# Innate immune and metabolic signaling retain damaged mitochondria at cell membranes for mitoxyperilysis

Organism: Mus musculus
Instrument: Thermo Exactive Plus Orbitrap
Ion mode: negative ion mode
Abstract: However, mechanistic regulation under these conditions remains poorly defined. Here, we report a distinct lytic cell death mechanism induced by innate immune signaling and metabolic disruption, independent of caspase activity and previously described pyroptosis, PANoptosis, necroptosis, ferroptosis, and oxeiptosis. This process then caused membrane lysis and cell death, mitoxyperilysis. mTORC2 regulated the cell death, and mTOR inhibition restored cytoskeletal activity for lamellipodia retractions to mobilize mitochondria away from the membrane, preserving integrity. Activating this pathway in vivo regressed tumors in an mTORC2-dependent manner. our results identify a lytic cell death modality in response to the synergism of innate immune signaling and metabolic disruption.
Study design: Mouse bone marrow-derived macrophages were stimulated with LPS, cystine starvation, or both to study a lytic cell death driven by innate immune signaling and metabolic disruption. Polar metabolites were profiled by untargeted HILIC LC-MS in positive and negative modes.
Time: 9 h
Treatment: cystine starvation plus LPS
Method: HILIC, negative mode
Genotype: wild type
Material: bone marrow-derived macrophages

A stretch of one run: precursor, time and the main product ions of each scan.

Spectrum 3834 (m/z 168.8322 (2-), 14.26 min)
126.904 1;
168.832 100

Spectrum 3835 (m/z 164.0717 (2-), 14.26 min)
72.009 34;
91.055 5;
147.045 100;
164.072 62

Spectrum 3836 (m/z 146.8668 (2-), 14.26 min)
131.866 1;
146.867 100

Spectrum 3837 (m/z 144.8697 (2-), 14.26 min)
53.753 1;
72.943 2;
74.940 1;
101.061 1;
144.870 100

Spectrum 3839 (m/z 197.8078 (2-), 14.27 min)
72.943 9;
160.842 38;
162.839 100;
197.808 70

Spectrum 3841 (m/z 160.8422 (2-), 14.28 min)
160.842 100

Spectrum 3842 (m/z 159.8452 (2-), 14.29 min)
159.845 100;
160.842 5

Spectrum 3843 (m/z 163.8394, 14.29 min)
72.009 23;
91.055 3;
147.045 66;
163.840 100

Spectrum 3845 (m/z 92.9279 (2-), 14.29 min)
92.928 100;
93.034 2

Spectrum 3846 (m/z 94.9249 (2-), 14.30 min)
79.957 2;
94.925 100

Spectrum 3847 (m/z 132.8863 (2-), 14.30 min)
132.868 100;
132.886 18

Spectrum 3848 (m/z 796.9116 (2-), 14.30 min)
112.040 23;
113.024 51;
119.035 10;
126.056 22;
138.056 36;
142.051 10;
143.035 22;
150.056 12;
154.051 100;
161.045 21;
166.051 7;
168.067 13;
170.046 9;
179.056 39;
184.061 7;
221.067 7;
255.233 7;
272.078 50;
280.264 10;
332.099 10;
364.124 9;
536.505 68;
537.507 7;
807.742 7;
817.110 8;
835.918 7;
860.615 12;
1295.364 7

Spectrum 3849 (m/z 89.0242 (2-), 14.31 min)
54.224 1;
58.362 1;
58.816 1;
68.141 1;
71.013 3;
78.727 1;
87.008 1;
89.024 100;
99.774 1

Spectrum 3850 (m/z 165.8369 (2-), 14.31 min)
79.957 1;
106.981 1;
148.040 1;
149.052 1;
165.837 100

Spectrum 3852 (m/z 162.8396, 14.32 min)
162.839 100

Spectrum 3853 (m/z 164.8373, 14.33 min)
148.049 1;
164.837 100

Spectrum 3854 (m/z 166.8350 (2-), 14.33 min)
166.835 100

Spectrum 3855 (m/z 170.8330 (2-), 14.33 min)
128.901 2;
170.834 100

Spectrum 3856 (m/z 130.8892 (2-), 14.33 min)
87.045 1;
130.889 100

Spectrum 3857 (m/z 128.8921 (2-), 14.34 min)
85.029 2;
128.892 100

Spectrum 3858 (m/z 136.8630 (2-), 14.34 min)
136.863 100

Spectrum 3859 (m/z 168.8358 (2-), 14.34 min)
126.904 1;
168.832 100

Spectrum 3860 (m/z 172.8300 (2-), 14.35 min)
111.082 1;
131.083 2;
154.947 8;
172.831 100

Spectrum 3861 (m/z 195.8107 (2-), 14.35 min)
70.946 10;
72.943 10;
160.842 100;
195.811 52

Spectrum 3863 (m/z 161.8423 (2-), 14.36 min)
161.842 100;
162.839 5

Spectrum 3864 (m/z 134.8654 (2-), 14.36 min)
134.865 100

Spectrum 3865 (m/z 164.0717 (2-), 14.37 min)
72.009 34;
91.055 5;
147.045 100;
164.072 70

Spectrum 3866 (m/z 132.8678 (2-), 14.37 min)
132.868 100

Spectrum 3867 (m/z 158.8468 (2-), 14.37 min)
158.847 100;
159.845 3

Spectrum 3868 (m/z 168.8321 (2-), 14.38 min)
126.904 1;
168.832 100

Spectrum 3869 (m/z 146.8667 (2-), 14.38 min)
52.435 1;
85.029 1;
146.867 100

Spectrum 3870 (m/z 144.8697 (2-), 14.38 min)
72.943 2;
74.940 1;
83.050 1;
101.061 1;
129.870 1;
144.870 100

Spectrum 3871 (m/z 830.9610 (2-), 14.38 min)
126.056 11;
138.056 6;
142.051 14;
143.035 5;
154.051 23;
168.067 7;
170.046 6;
290.088 100;
291.092 6;
646.617 13;
1626.942 8

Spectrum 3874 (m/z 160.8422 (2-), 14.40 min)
160.842 100

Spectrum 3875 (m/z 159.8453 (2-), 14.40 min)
159.845 100;
160.842 6

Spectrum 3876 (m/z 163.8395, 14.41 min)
72.009 23;
91.055 3;
147.045 74;
163.840 100

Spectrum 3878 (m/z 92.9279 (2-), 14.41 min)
92.928 100;
93.034 1

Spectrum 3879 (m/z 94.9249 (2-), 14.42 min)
79.957 2;
94.925 100

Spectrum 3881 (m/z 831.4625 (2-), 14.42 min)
126.056 11;
138.056 6;
142.051 13;
143.035 5;
154.051 23;
168.067 5;
170.046 6;
290.088 100;
291.091 9;
646.616 9;
1626.943 6;
1627.947 8

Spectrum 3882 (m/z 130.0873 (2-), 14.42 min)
65.428 1;
84.082 1;
130.087 100

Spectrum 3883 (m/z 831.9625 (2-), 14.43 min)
126.056 11;
138.056 7;
142.051 14;
143.035 6;
154.051 27;
168.067 6;
170.046 5;
290.088 100;
291.092 15;
646.619 9;
647.618 4;
1627.941 5;
1628.943 5

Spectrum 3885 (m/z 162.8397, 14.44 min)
162.839 100

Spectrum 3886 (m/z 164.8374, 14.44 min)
148.048 1;
164.837 100

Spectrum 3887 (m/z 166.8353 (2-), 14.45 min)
166.835 100

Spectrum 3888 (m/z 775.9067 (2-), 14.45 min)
112.040 6;
113.024 14;
119.035 5;
126.056 11;
138.056 6;
142.051 17;
143.035 6;
154.051 27;
161.046 5;
168.067 7;
170.046 7;
179.056 5;
290.088 100;
291.092 5;
536.505 14;
860.616 6;
1516.842 8;
1517.840 5

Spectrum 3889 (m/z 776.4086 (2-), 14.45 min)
113.024 13;
119.035 5;
126.056 10;
138.056 5;
142.051 13;
143.035 5;
154.051 25;
168.067 6;
179.056 4;
290.088 100;
291.092 13;
536.505 9;
698.560 4;
1516.836 5;
1517.846 8

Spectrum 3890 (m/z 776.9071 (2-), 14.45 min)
112.040 6;
113.024 15;
119.035 5;
126.056 12;
138.056 7;
142.051 17;
143.035 5;
150.056 5;
154.051 24;
161.046 4;
168.067 7;
170.046 5;
179.056 6;
290.088 100;
291.092 17;
536.505 10;
537.508 7;
1516.823 4;
1517.841 8;
1518.845 5

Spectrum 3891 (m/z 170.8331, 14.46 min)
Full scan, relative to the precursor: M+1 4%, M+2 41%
128.901 1;
170.834 100

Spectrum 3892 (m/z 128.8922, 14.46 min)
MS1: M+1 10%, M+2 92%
85.029 2;
128.892 100

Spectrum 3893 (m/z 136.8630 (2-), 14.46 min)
136.863 100

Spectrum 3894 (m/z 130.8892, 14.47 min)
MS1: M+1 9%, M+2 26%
87.045 1;
130.889 100
